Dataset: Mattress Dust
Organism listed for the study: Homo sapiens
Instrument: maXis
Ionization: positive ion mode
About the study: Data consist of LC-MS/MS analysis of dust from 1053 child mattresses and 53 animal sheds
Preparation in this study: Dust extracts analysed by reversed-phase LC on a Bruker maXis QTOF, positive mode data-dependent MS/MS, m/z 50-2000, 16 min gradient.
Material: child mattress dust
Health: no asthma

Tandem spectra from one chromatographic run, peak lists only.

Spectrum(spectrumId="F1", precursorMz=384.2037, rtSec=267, ms2={384.2035: 100, 382.1985: 11, 381.7048: 18, 133.0855: 13})

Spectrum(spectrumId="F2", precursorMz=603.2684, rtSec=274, ms2={433.1747: 5, 416.1651: 25, 415.1628: 100, 263.0791: 37, 246.0728: 6, 245.0702: 61, 228.0616: 7, 227.0593: 45})

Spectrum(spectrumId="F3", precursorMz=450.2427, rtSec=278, ms2={450.2419: 100, 447.2222: 5, 177.1126: 5, 133.0862: 7})

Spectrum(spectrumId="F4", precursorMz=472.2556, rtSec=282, ms2={472.2551: 100, 469.7452: 7, 469.2514: 5, 144.0785: 6})

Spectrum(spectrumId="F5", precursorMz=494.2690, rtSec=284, ms2={494.2696: 100, 492.2556: 8, 491.7632: 5, 491.2592: 7})

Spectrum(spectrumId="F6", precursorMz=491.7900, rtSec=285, ms2={287.1403: 100, 177.1117: 99, 166.0895: 95, 144.0756: 64, 133.0864: 93})

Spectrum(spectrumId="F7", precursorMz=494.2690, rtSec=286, ms2={494.2681: 100, 491.2602: 8, 189.0452: 8, 133.0890: 6})

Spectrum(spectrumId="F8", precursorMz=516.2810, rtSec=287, ms2={516.2814: 100, 514.2842: 4, 513.7654: 6, 271.0664: 4})

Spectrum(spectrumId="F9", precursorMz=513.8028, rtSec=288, ms2={166.0834: 55, 144.0754: 100, 133.0853: 52})

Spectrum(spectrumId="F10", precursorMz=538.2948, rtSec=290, ms2={538.2936: 100, 535.2834: 6})

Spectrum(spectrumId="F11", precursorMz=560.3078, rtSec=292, ms2={560.3090: 100, 557.7969: 10, 557.2999: 6, 177.1101: 5})

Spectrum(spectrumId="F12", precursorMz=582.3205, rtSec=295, ms2={582.3207: 100, 581.3483: 8})

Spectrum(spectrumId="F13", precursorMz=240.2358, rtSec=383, ms2={240.2327: 100, 183.1757: 21, 166.0659: 5, 165.1675: 4, 159.0545: 5, 123.1194: 6, 95.0857: 4})

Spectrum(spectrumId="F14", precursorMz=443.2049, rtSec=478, ms2={443.2049: 100, 363.2503: 5, 319.2202: 4, 142.9400: 14})

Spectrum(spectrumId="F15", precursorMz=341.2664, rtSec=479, ms2={341.2675: 6, 297.2979: 24, 296.2936: 100})

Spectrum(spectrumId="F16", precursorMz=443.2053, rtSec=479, ms2={443.2034: 100, 364.2500: 3, 363.2448: 7, 142.9388: 22})

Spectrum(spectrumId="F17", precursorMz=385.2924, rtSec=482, ms2={385.2932: 21, 282.2818: 6, 269.2470: 15, 255.2311: 100})

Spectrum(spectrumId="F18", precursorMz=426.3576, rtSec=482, ms2={426.3568: 14, 411.2624: 4, 308.2647: 22, 307.2626: 100, 109.1013: 5, 95.0856: 6})

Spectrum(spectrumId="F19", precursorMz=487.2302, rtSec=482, ms2={487.2310: 100, 437.1907: 3, 419.1753: 4, 407.2735: 5, 401.1637: 3, 383.1573: 3, 368.2861: 3, 367.2775: 5, 365.1456: 5, 363.2488: 2, 313.2685: 3, 239.1483: 2, 142.9375: 10})

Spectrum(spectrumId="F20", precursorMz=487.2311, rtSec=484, ms2={487.2306: 100, 437.1905: 8, 419.1757: 16, 408.2728: 4, 407.3393: 5, 407.2729: 7, 401.1674: 6, 383.1535: 7, 367.2807: 8, 365.1453: 8, 239.1494: 6, 195.1180: 5, 177.1109: 9, 169.1967: 6, 151.0975: 8, 142.9388: 11, 133.0871: 10, 124.9888: 6})

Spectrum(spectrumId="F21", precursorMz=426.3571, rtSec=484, ms2={323.3117: 31, 322.3103: 100, 308.2666: 10, 307.2632: 25, 135.1183: 5, 95.0863: 5})

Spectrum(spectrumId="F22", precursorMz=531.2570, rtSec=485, ms2={531.2576: 100, 451.3001: 5, 411.3100: 18, 177.1109: 4, 142.9390: 10})

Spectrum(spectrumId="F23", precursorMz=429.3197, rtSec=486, ms2={429.3183: 100, 325.3214: 2, 324.3161: 11, 323.3138: 22, 322.3112: 8, 308.2680: 3, 307.2618: 3, 151.1485: 2})

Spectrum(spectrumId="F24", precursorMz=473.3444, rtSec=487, ms2={473.3450: 100, 471.3287: 5, 213.9287: 6, 115.9638: 6})

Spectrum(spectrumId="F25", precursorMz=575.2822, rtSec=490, ms2={575.2823: 100, 495.3246: 6, 456.3418: 4, 455.3387: 8, 142.9397: 3, 121.0657: 5})

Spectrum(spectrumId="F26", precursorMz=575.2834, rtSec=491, ms2={575.2834: 100, 495.3272: 6, 495.2496: 3, 456.3413: 4, 455.3307: 13, 142.9367: 3, 133.0877: 4})

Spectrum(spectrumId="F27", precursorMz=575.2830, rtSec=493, ms2={575.2823: 100, 573.3282: 3, 495.3266: 4, 456.3372: 4, 455.3289: 7})

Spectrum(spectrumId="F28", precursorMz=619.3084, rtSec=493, ms2={619.3084: 100, 617.3677: 3, 539.3490: 2, 500.3714: 3, 499.3590: 5})

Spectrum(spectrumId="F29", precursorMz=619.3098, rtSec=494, ms2={619.3101: 100, 617.3617: 3, 539.3541: 2, 500.3656: 5, 499.3579: 13, 277.2138: 1})

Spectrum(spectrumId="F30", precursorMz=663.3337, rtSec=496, ms2={663.3353: 100, 661.3966: 22, 618.3488: 2, 544.3920: 2, 543.3838: 6})

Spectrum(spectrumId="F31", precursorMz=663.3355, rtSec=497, ms2={663.3367: 100, 661.3922: 7, 583.3881: 1, 563.3947: 1, 561.4038: 1, 544.3887: 2, 543.3808: 4, 287.1462: 1, 133.0898: 1})

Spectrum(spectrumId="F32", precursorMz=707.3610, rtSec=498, ms2={707.3629: 100, 705.4163: 5, 605.4230: 2, 587.4108: 3})

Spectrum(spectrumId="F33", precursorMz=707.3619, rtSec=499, ms2={707.3625: 100, 705.4260: 4, 608.4186: 1, 607.4247: 2, 606.4258: 1, 605.4246: 1, 588.4153: 1, 587.4130: 3})

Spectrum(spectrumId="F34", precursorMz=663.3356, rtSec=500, ms2={663.3355: 100, 661.3968: 1, 584.3889: 1, 563.3989: 1, 562.3995: 1, 545.3882: 1, 544.3876: 2, 543.3849: 6, 294.3173: 1, 239.0803: 1, 177.1123: 1, 133.0890: 1})

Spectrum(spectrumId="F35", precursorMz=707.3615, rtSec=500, ms2={707.3618: 100, 705.4319: 1, 608.4174: 1, 607.4250: 1, 606.4321: 2, 605.4248: 1, 588.4087: 2, 587.4111: 3, 177.1176: 1})

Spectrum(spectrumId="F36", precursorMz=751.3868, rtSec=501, ms2={751.3890: 100, 749.4343: 3, 651.4623: 3, 650.4786: 4, 650.4442: 3, 649.4547: 2, 631.4405: 3})

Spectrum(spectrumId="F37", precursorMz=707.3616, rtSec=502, ms2={707.3611: 100, 705.4203: 1, 627.4105: 1, 607.4393: 2, 606.4233: 1, 605.4167: 2, 588.4169: 2, 587.4170: 4, 133.0862: 1})

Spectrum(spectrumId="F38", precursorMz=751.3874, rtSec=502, ms2={751.3868: 100, 749.4443: 3, 652.4690: 1, 651.4671: 3, 650.4382: 4, 649.4482: 3, 631.4335: 4})

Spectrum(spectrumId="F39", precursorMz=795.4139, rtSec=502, ms2={795.4120: 100, 695.4827: 3, 694.4793: 6, 693.4617: 3})

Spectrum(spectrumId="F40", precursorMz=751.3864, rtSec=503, ms2={751.3871: 100, 651.4443: 3, 650.4516: 3, 631.4389: 6, 133.0869: 3})

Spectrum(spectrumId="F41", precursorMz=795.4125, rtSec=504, ms2={795.4135: 100, 694.4935: 4})

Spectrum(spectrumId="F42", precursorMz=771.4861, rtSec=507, ms2={771.4852: 100, 693.4796: 2})

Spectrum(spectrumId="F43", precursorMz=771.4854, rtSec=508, ms2={771.4841: 100})

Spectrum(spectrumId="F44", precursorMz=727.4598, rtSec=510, ms2={727.4588: 100, 726.4585: 1})

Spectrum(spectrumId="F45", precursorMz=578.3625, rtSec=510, ms2={578.3615: 100, 575.8546: 6, 575.3654: 4, 569.3109: 4, 333.1862: 5, 177.1126: 3, 144.0778: 6, 133.0849: 5})

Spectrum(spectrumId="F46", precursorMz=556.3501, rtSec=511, ms2={556.3488: 100, 554.3529: 4, 553.3555: 8, 419.2249: 2, 377.2127: 3, 333.1868: 4, 289.1584: 2, 221.1360: 2, 177.1134: 4, 166.0891: 2, 144.0750: 3})

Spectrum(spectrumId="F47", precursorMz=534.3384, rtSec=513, ms2={534.3372: 100, 532.4570: 2, 532.3439: 3, 531.8304: 4, 531.3296: 4, 525.2840: 2, 378.2034: 2, 334.1860: 2, 333.1868: 6, 289.1575: 2, 177.1122: 5, 166.0932: 2, 144.0771: 2})

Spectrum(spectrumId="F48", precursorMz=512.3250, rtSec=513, ms2={512.3242: 100, 510.3292: 2, 509.8184: 2, 509.3278: 5, 463.2490: 1, 421.2488: 1, 419.2286: 1, 397.2777: 1, 377.2158: 3, 333.1905: 5, 289.1630: 2, 233.0739: 1, 221.1370: 1, 177.1121: 3, 166.0906: 1, 144.0762: 4, 133.0854: 3})

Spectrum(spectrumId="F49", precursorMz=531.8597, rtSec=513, ms2={529.3677: 50, 525.2830: 42, 421.2408: 58, 333.1883: 69, 291.2332: 77, 177.1108: 100, 144.0769: 56, 135.1210: 49, 135.0819: 54, 134.0908: 43, 133.0852: 56})

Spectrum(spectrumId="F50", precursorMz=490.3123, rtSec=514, ms2={490.3115: 100, 488.3039: 1, 487.8069: 4, 487.3711: 1, 487.3063: 4, 481.2634: 1, 465.7988: 1, 465.2959: 1, 377.2135: 5, 375.1966: 1, 334.1928: 1, 333.1873: 5, 289.1619: 2, 233.0758: 1, 221.1368: 2, 207.0551: 1, 199.0958: 1, 177.1135: 3, 166.0922: 1, 144.0774: 2, 133.0885: 3, 117.0957: 1})

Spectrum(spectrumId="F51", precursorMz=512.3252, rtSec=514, ms2={512.3246: 100, 510.3309: 6, 509.8136: 5, 509.3332: 15, 333.1846: 3, 289.1648: 4, 177.1125: 4, 144.0771: 5, 133.0873: 7})

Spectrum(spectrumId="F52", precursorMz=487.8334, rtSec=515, ms2={485.3424: 35, 479.2451: 40, 419.2242: 34, 385.2511: 35, 375.1954: 29, 333.1857: 75, 289.1637: 77, 277.1004: 44, 247.2083: 37, 240.1086: 27, 233.0731: 28, 188.1027: 47, 177.1113: 84, 166.0900: 47, 165.0999: 30, 144.0757: 74, 133.0873: 100})

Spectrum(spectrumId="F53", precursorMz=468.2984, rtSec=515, ms2={468.2983: 100, 466.7792: 1, 466.3029: 3, 465.7914: 4, 465.3025: 5, 429.2936: 1, 419.2213: 2, 377.2152: 4, 375.1940: 2, 334.1953: 1, 333.1858: 3, 289.1629: 4, 233.0693: 2, 221.1361: 1, 177.1124: 4, 144.0777: 2, 134.0878: 1, 133.0885: 3})

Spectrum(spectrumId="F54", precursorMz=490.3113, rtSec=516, ms2={490.3109: 100, 488.3676: 3, 487.7980: 3, 487.3569: 5, 487.3018: 7, 482.2674: 4, 377.2097: 3, 333.1854: 4, 289.1608: 3, 144.0781: 3, 133.0885: 6})

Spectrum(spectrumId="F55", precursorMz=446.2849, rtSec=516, ms2={446.2842: 100, 444.3360: 2, 444.2791: 1, 443.7737: 4, 443.3266: 2, 443.2729: 2, 377.2105: 2, 375.1905: 1, 333.1917: 2, 289.1575: 1, 282.2783: 2, 177.1138: 3, 144.0743: 4, 133.0869: 3})

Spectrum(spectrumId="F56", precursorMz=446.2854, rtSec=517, ms2={446.2845: 100, 444.3406: 4, 444.2762: 3, 443.7756: 4, 443.3394: 3, 443.2669: 2, 437.2341: 3, 421.2308: 2, 377.2125: 2, 333.1914: 4, 289.1578: 3, 283.2672: 3, 221.1427: 2, 177.1109: 3, 133.0871: 5})

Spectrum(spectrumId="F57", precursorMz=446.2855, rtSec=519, ms2={446.2855: 100, 443.3378: 16, 283.2642: 10, 177.1116: 7})

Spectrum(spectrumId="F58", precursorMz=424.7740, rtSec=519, ms2={424.7745: 18, 325.3300: 17, 324.3262: 100, 309.2782: 48, 142.9365: 7})

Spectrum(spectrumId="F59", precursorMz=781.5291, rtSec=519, ms2={781.5293: 100})

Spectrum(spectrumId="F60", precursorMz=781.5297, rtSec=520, ms2={781.5286: 100, 133.0905: 1})

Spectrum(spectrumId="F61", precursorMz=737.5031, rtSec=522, ms2={737.5029: 100, 737.4040: 1, 737.3063: 1})

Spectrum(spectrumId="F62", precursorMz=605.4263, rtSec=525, ms2={605.8801: 1, 605.4269: 100})

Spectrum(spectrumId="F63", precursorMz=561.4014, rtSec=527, ms2={561.4014: 100})
